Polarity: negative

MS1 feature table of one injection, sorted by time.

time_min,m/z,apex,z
8.04,146.886,6.1e0,-
8.06,105.939,3.0e0,-
8.07,563.098,3.1e1,-
8.07,114.933,1.5e1,-
8.07,235.927,8.1e0,-
8.08,101.943,1.1e1,-
8.08,128.926,5.0e0,-
8.08,118.995,1.2e1,-
8.11,263.870,7.1e0,-
8.12,218.874,1.4e1,-
8.12,104.928,4.4e0,-
8.13,110.952,8.1e0,-
8.14,165.908,7.1e0,-
8.19,562.084,2.5e1,-
8.19,144.921,2.4e1,-
8.19,272.793,6.1e0,-
8.19,145.931,2.2e1,-
8.19,562.097,1.6e1,-
8.19,183.014,1.3e1,-
8.19,134.894,1.1e1,-
8.19,634.030,5.1e0,-
8.19,147.899,4.1e0,-
8.20,114.936,1.9e1,-
8.20,134.988,1.4e1,-
8.20,190.926,1.3e1,-
8.22,125.928,1.8e1,-
8.22,187.852,1.1e1,-
8.22,127.943,6.3e0,-
8.24,206.970,2.5e1,-
8.24,101.939,1.2e1,-
8.24,206.974,3.3e1,-
8.25,134.988,1.3e1,-
8.25,218.870,1.2e1,-
8.26,146.940,2.0e1,-
8.27,101.935,1.0e1,-
8.29,112.981,9.1e0,-
8.29,143.994,6.2e0,-
8.30,127.873,6.1e0,-
8.30,103.921,1.6e1,-
8.31,344.858,3.0e0,-
8.32,117.930,2.7e1,-
8.32,112.987,9.1e0,-
8.32,135.897,7.1e0,-
8.33,512.258,6.3e0,-
8.34,173.872,2.4e1,-
8.35,117.926,2.8e1,-
8.35,114.937,1.5e1,-
8.36,100.935,3.3e1,-
8.36,134.894,1.6e1,-
8.37,102.952,3.2e1,-
8.40,127.872,5.1e0,-
8.41,125.931,2.4e1,-
8.41,118.995,6.1e0,-
8.41,146.935,1.8e1,-
8.41,511.240,1.7e1,-
8.43,125.928,2.0e1,-
8.43,162.981,1.7e1,-
8.43,127.875,6.1e0,-
8.43,188.858,5.1e0,-
8.43,563.094,4.0e0,-
8.46,102.949,3.2e1,-
8.47,135.903,1.0e1,-
8.47,198.871,5.1e0,-
8.48,216.859,8.5e0,-
8.48,101.934,8.1e0,-
8.49,118.924,7.0e0,-
8.50,112.983,9.1e0,-
8.50,225.894,5.1e0,-
8.51,173.873,1.9e1,-
8.51,183.016,1.7e1,-
8.51,229.016,6.1e0,-
8.52,146.936,1.9e1,-
8.52,287.776,6.1e0,-
8.53,127.871,8.7e0,-
8.55,174.880,1.7e1,-
8.55,114.937,1.1e1,-
8.56,134.893,1.6e1,-
8.56,576.090,8.7e0,-
8.57,172.868,1.2e1,-
8.57,118.992,7.1e0,-
8.57,137.009,3.9e1,-
8.58,187.852,1.2e1,-
8.59,145.931,2.4e1,-
8.59,352.845,8.1e0,-
8.60,136.893,5.1e0,-
8.61,174.872,1.6e1,-
8.61,105.938,3.0e0,-
8.63,178.979,1.6e1,-
8.63,168.986,7.1e0,-
8.64,352.854,9.1e0,-
8.65,469.770,1.2e1,-
8.65,160.906,7.1e0,-
8.66,162.981,1.8e1,-
8.67,146.940,2.2e1,-
8.67,110.948,6.1e0,-
8.68,125.931,2.1e1,-
8.68,144.923,3.0e1,-
8.68,206.974,2.9e1,-
8.68,183.015,1.3e1,-
8.69,117.930,3.8e1,-
8.69,135.899,7.1e0,-
8.70,145.931,1.8e1,-
8.70,134.895,1.1e1,-
8.70,262.865,1.1e1,-
8.70,123.903,4.1e0,-
8.72,122.896,4.1e0,-
8.73,115.921,5.6e1,-
8.73,134.991,1.6e1,-
8.74,114.934,1.6e1,-
8.75,272.787,1.0e1,-
8.75,576.103,8.1e0,-
8.76,112.986,9.1e0,-
8.77,118.992,9.5e0,-
8.78,102.950,3.7e1,-
8.78,162.983,1.5e1,-
8.81,126.937,8.0e0,-
8.82,206.971,2.4e1,-
8.83,262.861,1.4e1,-
8.84,125.876,1.2e1,-
8.84,129.932,7.1e0,-
8.85,134.991,1.4e1,-
8.85,165.907,8.5e0,-
8.85,161.859,3.0e0,-
8.85,137.008,4.2e1,-
8.85,178.976,9.5e0,-
8.85,118.925,9.1e0,-
8.85,127.873,7.1e0,-
8.85,448.130,4.1e0,-
8.87,146.938,2.5e1,-
8.88,162.983,2.4e1,-
8.90,118.992,9.1e0,-
8.90,103.920,2.1e1,-
8.90,125.931,2.0e1,-
8.90,118.942,5.1e0,-
8.90,150.920,3.7e0,-
8.91,126.935,7.1e0,-
8.93,114.935,1.4e1,-
8.93,112.982,9.1e0,-
8.94,162.987,1.1e1,-
8.96,556.002,3.5e1,-
8.96,676.024,3.0e1,-
8.96,206.974,2.7e1,-
8.96,796.898,6.1e0,-
8.96,528.088,4.1e1,-
8.96,502.098,2.2e1,-
8.96,825.231,9.8e0,-
8.96,679.989,8.1e0,-
8.97,647.011,4.8e1,1
8.97,678.008,2.3e1,-
8.97,103.921,1.5e1,-
8.99,130.889,4.1e0,-
8.99,683.006,3.8e0,-
9.00,146.941,2.0e1,-
9.00,473.136,1.2e1,-
9.01,162.984,1.8e1,-
9.01,136.899,6.1e0,-
9.03,206.972,2.4e1,-
9.04,112.985,1.3e1,-
9.04,447.123,1.3e1,-
9.04,631.008,8.1e0,-
9.04,171.928,6.1e0,-
9.04,113.922,6.0e0,-
9.04,143.983,5.1e0,-
9.05,792.939,9.1e0,-
9.05,127.876,7.4e0,-
9.06,146.937,2.0e1,-
9.07,178.977,2.0e1,-
9.07,125.928,1.7e1,-
9.07,190.925,1.2e1,-
9.08,221.150,3.2e1,-
9.08,647.000,3.2e1,-
9.08,438.089,9.1e0,-
9.08,648.028,9.1e0,-
9.09,221.156,4.2e1,-
9.09,134.897,1.3e1,-
9.09,125.873,8.5e0,-
9.10,528.086,1.9e1,-
9.10,122.895,3.0e0,-
9.11,368.981,1.2e1,-
9.11,634.983,5.1e0,-
9.12,225.890,4.1e0,-
9.12,293.179,2.9e1,-
9.12,473.131,7.1e0,-
9.12,730.904,5.1e0,-
9.13,125.928,1.9e1,-
9.13,156.937,5.1e0,-
9.14,178.980,1.2e1,-
9.14,118.930,1.1e1,-
9.16,511.080,2.3e1,-
9.16,134.894,1.2e1,-
9.17,556.010,2.4e1,-
9.17,352.852,6.1e0,-
9.18,206.977,2.9e1,-
9.18,125.875,7.3e0,-
9.18,220.149,6.1e0,-
9.18,486.106,5.1e0,-
9.19,206.972,3.3e1,-
9.19,143.992,9.1e0,-
9.21,647.012,2.5e1,-
9.22,137.010,4.4e1,-
9.22,114.932,1.8e1,-
9.22,118.995,1.0e1,-
9.23,236.107,3.2e1,-
9.23,532.093,1.9e1,-
9.23,183.013,1.1e1,-
9.23,154.941,7.1e0,-
9.24,118.928,1.1e1,-
9.24,112.984,1.1e1,-
9.25,146.938,1.7e1,-
9.25,526.099,8.1e0,-
9.26,145.933,2.1e1,-
9.26,510.033,9.8e0,-
9.26,556.992,6.1e0,-
9.27,173.869,1.3e1,-
9.28,103.922,2.0e1,-
9.28,678.011,1.2e1,-
9.29,168.999,4.1e0,-
9.29,221.156,2.5e1,-
9.29,125.875,1.3e1,-
9.29,528.091,1.0e1,-
9.29,127.935,9.5e0,-
9.29,155.865,4.1e0,-
9.30,287.784,6.1e0,-
9.30,473.122,5.1e0,-
9.31,429.803,6.1e0,-
9.33,174.875,1.4e1,-
9.33,557.011,8.1e0,-
9.33,154.934,7.2e0,-
9.34,531.084,4.9e1,-
9.34,511.094,1.8e1,-
9.34,438.093,1.2e1,-
9.34,123.904,4.1e0,-
9.34,112.986,1.1e1,-
9.35,173.931,4.1e0,-
9.36,532.083,1.4e1,-
9.36,114.932,1.4e1,-
9.36,648.014,8.1e0,-
9.37,114.937,1.5e1,-
9.38,206.973,2.6e1,-
9.38,162.981,1.7e1,-
9.39,146.938,2.1e1,-
9.39,134.988,1.3e1,-
9.41,145.927,2.1e1,-
9.41,136.892,9.1e0,-
9.41,379.793,6.1e0,-
9.42,101.937,1.6e1,-
9.42,175.880,4.1e0,-
9.45,118.995,9.8e0,-
9.45,123.909,7.1e0,-
9.45,100.934,4.3e1,-
9.45,127.872,1.0e1,-
9.46,236.108,3.0e1,-
9.46,103.921,1.5e1,-
9.47,144.924,3.0e1,-
9.47,145.930,2.8e1,-
9.47,168.990,1.3e1,-
9.48,221.155,1.9e1,-
9.48,262.856,1.3e1,-
9.49,137.008,3.8e1,-
9.49,199.853,1.1e1,-
9.49,118.990,9.1e0,-
9.50,125.930,2.8e1,-
9.51,368.978,4.5e1,-
9.51,171.938,9.1e0,-
9.51,143.993,8.1e0,-
9.51,185.866,3.0e0,-
9.52,114.934,1.4e1,-
9.53,218.871,1.7e1,-
9.55,117.928,3.1e1,-
9.55,134.988,1.5e1,-
9.56,187.853,1.1e1,-
9.56,127.876,7.2e0,-
9.56,112.984,6.5e0,-
9.57,162.985,1.9e1,-
9.57,189.860,7.1e0,-
9.60,102.949,3.6e1,-
9.60,101.940,1.1e1,-
9.60,378.782,8.1e0,-
9.60,123.899,4.1e0,-
9.61,103.919,1.3e1,-
9.61,218.869,1.1e1,-
9.61,190.924,9.1e0,-
9.62,117.929,3.1e1,-
9.62,183.014,1.1e1,-
9.63,217.861,1.3e1,-
9.63,273.791,3.3e0,-
9.63,144.880,3.0e0,-
9.64,188.866,6.7e0,-
9.64,178.976,6.1e0,-
9.65,171.927,7.1e0,-
9.67,235.926,6.1e0,-
9.67,144.924,3.4e1,-
9.67,145.931,1.9e1,-
9.68,162.981,1.8e1,-
9.68,145.926,1.8e1,-
9.68,126.930,5.1e0,-
9.69,134.899,1.5e1,-
9.69,118.929,1.2e1,-
9.69,136.893,7.5e0,-
9.70,103.922,2.0e1,-
9.70,114.939,1.7e1,-
9.70,146.936,1.5e1,-
9.70,233.904,4.1e0,-
9.71,100.934,4.1e1,-
9.71,122.899,6.7e0,-
9.72,368.975,3.1e1,-
9.72,173.872,2.1e1,-
9.72,134.985,1.2e1,-
9.72,128.927,5.1e0,-
9.73,183.016,1.4e1,-
9.73,272.799,5.5e0,-
9.74,125.875,1.5e1,-
9.74,262.864,1.2e1,-
9.74,101.942,1.0e1,-
9.74,119.917,6.1e0,-
9.75,112.990,8.1e0,-
9.75,215.862,6.7e0,-
9.75,154.942,4.2e0,-
9.76,146.938,1.7e1,-
9.78,206.977,2.5e1,-
9.78,206.972,2.9e1,-
9.79,187.978,1.3e1,-
9.80,135.904,9.1e0,-
9.81,125.876,1.4e1,-
9.82,118.993,1.0e1,-
9.83,134.895,1.9e1,-
9.83,217.860,1.2e1,-
9.83,134.985,1.1e1,-
9.83,154.938,7.1e0,-
9.84,114.936,2.2e1,-
9.84,104.932,6.1e0,-
9.84,122.894,6.1e0,-
9.85,101.939,2.0e1,-
9.86,368.978,3.7e1,-
9.86,109.938,5.1e0,-
9.87,125.929,3.2e1,-
9.87,117.928,2.8e1,-
9.87,218.868,1.0e1,-
9.89,137.010,4.2e1,-
9.90,130.896,4.1e0,-
9.91,103.920,1.8e1,-
9.91,485.283,1.0e1,-
9.91,190.924,8.5e0,-
9.91,123.899,5.1e0,-
9.94,206.975,2.9e1,-
9.94,101.935,1.6e1,-
9.94,187.978,9.1e0,-
9.94,143.987,6.1e0,-
9.94,175.873,6.1e0,-
9.95,125.930,2.8e1,-
9.95,144.925,2.5e1,-
9.96,125.875,1.0e1,-
9.96,172.858,1.0e1,-
9.96,164.903,3.0e0,-
9.97,174.874,2.4e1,-
9.97,135.905,1.1e1,-
9.97,217.861,1.0e1,-
9.97,173.927,8.1e0,-
10.00,113.929,8.1e0,-
10.01,368.972,1.1e1,-
10.01,155.860,3.0e0,-
10.02,134.893,1.4e1,-
10.03,199.856,1.1e1,-
10.03,118.995,7.1e0,-
10.04,145.927,1.4e1,-
10.04,136.896,9.2e0,-
10.05,215.864,1.1e1,-
10.05,225.898,8.0e0,-
10.05,123.904,6.1e0,-
10.05,270.860,4.1e0,-
10.09,146.939,2.0e1,-
10.09,178.983,1.1e1,-
10.11,162.985,1.9e1,-
10.11,145.931,1.7e1,-
10.11,103.921,1.6e1,-
10.11,178.975,1.3e1,-
10.11,112.985,9.1e0,-
10.13,101.938,1.6e1,-
10.14,117.931,3.3e1,-
10.14,187.980,1.2e1,-
10.14,675.339,9.4e0,-
10.14,183.007,8.1e0,-
10.15,187.850,1.0e1,-
10.16,136.891,1.1e1,-
10.16,103.919,1.2e1,-
10.16,127.874,1.0e1,-
10.16,171.944,5.1e0,-
10.16,517.122,5.1e0,-
10.17,141.872,5.1e0,-
10.18,125.874,1.5e1,-
10.19,171.875,7.1e0,-
10.20,114.939,1.4e1,-
10.20,134.990,1.2e1,-
10.20,197.865,5.1e0,-
10.22,146.936,1.8e1,-
10.22,118.995,1.0e1,-
10.22,118.932,1.0e1,-
10.22,126.939,7.3e0,-
10.22,174.872,1.7e1,-
10.22,178.977,1.3e1,-
